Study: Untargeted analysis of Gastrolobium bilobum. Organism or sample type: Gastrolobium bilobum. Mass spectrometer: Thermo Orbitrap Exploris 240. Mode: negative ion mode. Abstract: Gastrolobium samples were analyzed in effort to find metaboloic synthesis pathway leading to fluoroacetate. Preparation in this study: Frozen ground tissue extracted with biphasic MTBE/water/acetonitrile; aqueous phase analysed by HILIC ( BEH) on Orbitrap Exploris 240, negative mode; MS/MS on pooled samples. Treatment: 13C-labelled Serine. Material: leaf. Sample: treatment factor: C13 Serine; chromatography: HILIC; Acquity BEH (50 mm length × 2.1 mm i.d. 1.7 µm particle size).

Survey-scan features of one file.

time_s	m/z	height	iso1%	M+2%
10	393.2779	3.4e5	-	-
10	397.3075	2.5e5	17	-
10	355.1765	2.3e5	-	-
10	443.3132	2.2e5	-	-
10	235.0726	2.2e5	-	-
10	413.3023	2.1e5	28	-
10	564.0060	1.9e5	28	64
10	269.2121	1.5e5	-	-
10	400.2627	1.4e5	-	-
10	347.1612	1.4e5	-	-
10	261.0981	1.3e5	-	-
10	337.2386	1.3e5	-	-
10	325.2387	1.2e5	-	-
10	391.2124	1.1e5	-	-
10	683.2622	1.1e5	-	-
10	562.0079	1.0e5	-	-
10	396.3119	9.9e4	-	-
10	380.2808	9.8e4	-	-
10	294.1348	9.0e4	-	-
10	301.1114	8.9e4	-	-
10	435.2817	8.5e4	-	-
10	353.2699	8.1e4	-	-
10	499.3642	7.5e4	-	-
10	387.2873	7.3e4	-	-
10	425.2537	6.1e4	-	-
10	283.1189	6.1e4	-	-
10	366.3012	6.1e4	-	-
10	103.0037	5.8e4	-	-
10	301.1805	5.7e4	-	-
10	177.0958	5.3e4	-	-
11	427.2816	3.4e5	23	-
11	341.1972	2.5e5	-	-
11	195.1026	2.5e5	-	-
11	460.3032	2.2e5	-	-
11	308.1504	2.1e5	-	-
11	167.1078	2.1e5	-	-
11	376.2624	1.3e5	-	-
11	179.0462	1.3e5	-	-
11	433.2838	1.2e5	-	-
11	416.3217	1.2e5	-	-
11	259.9550	1.1e5	-	-
11	439.3792	9.0e4	-	-
11	151.1129	8.3e4	-	-
11	280.1554	7.7e4	-	-
11	285.0980	7.6e4	-	-
11	397.2056	6.7e4	-	-
11	199.0069	5.6e4	-	-
11	458.2884	5.5e4	-	-
11	262.9760	5.3e4	-	-
11	360.2394	5.3e4	-	-
11	418.2733	4.9e5	43	25
11	325.1660	2.6e5	-	-
11	353.1609	1.7e5	-	-
11	232.0979	1.6e5	-	-
11	152.0353	1.3e5	-	-
11	439.3063	1.3e5	-	-
11	485.3487	9.7e4	-	-
11	158.9755	7.0e4	-	-
11	66.0098	6.9e4	-	-
11	354.1312	6.9e4	-	-
11	371.2806	6.2e4	-	-
11	202.0731	6.0e4	-	-
11	203.9368	5.6e4	-	-
11	357.1557	5.4e4	-	-
11	335.2359	5.1e4	-	-
11	311.2229	5.7e5	17	-
11	165.0306	4.4e5	-	-
11	459.2027	2.6e5	29	-
11	384.2150	2.4e5	30	-
11	403.2812	1.9e5	-	-
11	323.2229	1.9e5	-	-
11	444.2969	1.5e5	-	-
11	220.0979	1.4e5	-	-
11	280.1191	1.3e5	-	-
11	302.0882	1.3e5	-	-
11	321.2077	9.0e4	-	-
11	395.1754	8.8e4	-	-
11	231.9165	8.0e4	-	-
11	307.1556	7.7e4	-	-
11	399.1839	7.5e4	-	-
11	185.9474	6.9e4	-	-
11	251.1290	6.7e4	-	-
11	326.2057	5.7e4	-	-
11	473.2828	5.7e5	28	-
11	429.2965	5.6e5	20	-
11	238.0721	5.6e5	-	-
11	138.0197	5.2e5	-	-
11	411.3480	5.2e5	30	-
11	385.2961	4.9e5	-	-
11	501.2690	4.3e5	29	-
11	421.1417	4.2e5	34	33
11	311.1502	4.0e5	24	-
11	341.1608	3.9e5	-	-
11	297.2073	2.9e5	-	-
11	453.3587	2.6e5	30	-
11	309.2072	2.1e5	-	-
11	281.1395	2.0e5	-	-
11	400.2712	1.5e5	-	-
11	518.2589	1.4e5	-	-
11	385.2349	1.2e5	-	-
11	455.2638	1.0e5	-	-
11	358.1507	9.6e4	-	-
11	251.1652	9.4e4	-	-
11	323.1502	8.8e4	-	-
11	457.3166	8.0e4	-	-
11	426.2866	7.8e4	-	-
11	351.2183	7.8e4	-	-
11	311.1140	7.6e4	-	-
11	225.1496	7.4e4	-	-
11	197.0205	7.0e4	-	-
11	333.2077	6.7e4	-	-
11	455.3019	5.3e4	-	-
11	283.1915	4.5e5	22	-
11	425.3275	4.3e5	28	-
11	269.1759	3.0e5	-	-
11	403.2083	2.7e5	-	-
11	327.1814	1.8e5	-	-
11	337.2021	1.6e5	-	-
11	281.1760	1.6e5	-	-
11	285.2435	1.5e5	-	-
11	399.3230	1.5e5	-	-
11	417.2607	1.4e5	-	-
11	297.1705	1.4e5	-	-
11	267.1603	1.3e5	-	-
11	377.2296	1.3e5	-	-
11	394.2196	1.3e5	-	-
11	311.1866	1.2e5	-	-
11	329.2334	1.2e5	-	-
11	371.1532	1.2e5	-	-
11	188.9418	1.1e5	-	-
11	443.2767	1.1e5	-	-
11	335.2235	1.0e5	-	-
11	353.2332	9.8e4	-	-
11	307.1923	9.6e4	-	-
11	434.2144	9.4e4	-	-
11	210.0773	9.1e4	-	-
11	401.2300	9.0e4	-	-
11	442.2811	8.5e4	-	-
11	343.2490	8.3e4	-	-
11	323.1868	8.3e4	-	-
11	371.2441	8.2e4	-	-
11	327.1450	8.2e4	-	-
11	399.2755	8.0e4	-	-
11	255.1237	7.5e4	-	-
11	169.0506	7.3e4	-	-
11	495.2950	7.2e4	-	-
11	371.1712	6.4e4	-	-
11	319.2291	6.3e4	-	-
11	469.3172	6.3e4	-	-
11	384.2756	6.2e4	-	-
11	187.0976	6.1e4	-	-
11	349.2020	5.9e4	-	-
11	355.2492	5.9e4	-	-
11	267.9529	5.6e4	-	-
11	355.1893	5.5e4	-	-
11	325.1295	5.4e4	-	-
11	430.2270	5.3e5	29	-
11	309.1709	4.8e5	23	-
11	432.3331	4.2e5	-	-
11	240.1606	3.9e5	-	-
11	179.0099	3.5e5	-	-
11	255.1602	3.2e5	-	-
11	247.1188	3.1e5	-	-
11	455.3746	2.8e5	30	-
11	241.1446	2.5e5	19	-
11	325.2021	2.2e5	-	-
11	233.9364	1.6e5	-	-
11	401.2655	1.6e5	-	-
11	121.0295	1.6e5	-	-
11	283.1553	1.0e5	-	-
11	405.2051	9.3e4	-	-
11	249.9422	8.4e4	-	-
11	357.2287	7.6e4	-	-
11	369.2647	7.2e4	-	-
11	369.3011	6.8e4	-	-
11	241.1560	6.7e4	-	-
11	225.0770	6.7e4	-	-
11	487.2487	6.5e4	-	-
11	102.9568	6.3e4	-	-
11	435.2380	5.4e4	-	-
11	315.1453	5.4e4	-	-
11	186.9342	5.3e4	-	-
11	337.1732	6.2e5	-	-
11	320.1828	6.0e5	-	-
11	274.1773	5.0e5	-	-
11	433.3274	3.7e5	23	-
11	416.3383	3.6e5	38	-
11	299.1500	3.5e5	-	-
11	449.3238	3.4e5	27	-
11	200.1041	2.8e5	-	-
11	209.1547	2.2e5	-	-
11	310.1541	2.1e5	-	-
11	476.2979	2.0e5	25	-
11	199.0613	1.2e5	-	-
11	422.3047	1.2e5	-	-
11	257.2123	1.1e5	-	-
11	406.3095	1.0e5	-	-
11	341.2333	9.5e4	-	-
11	499.1718	8.6e4	-	-
11	355.2856	8.5e4	-	-
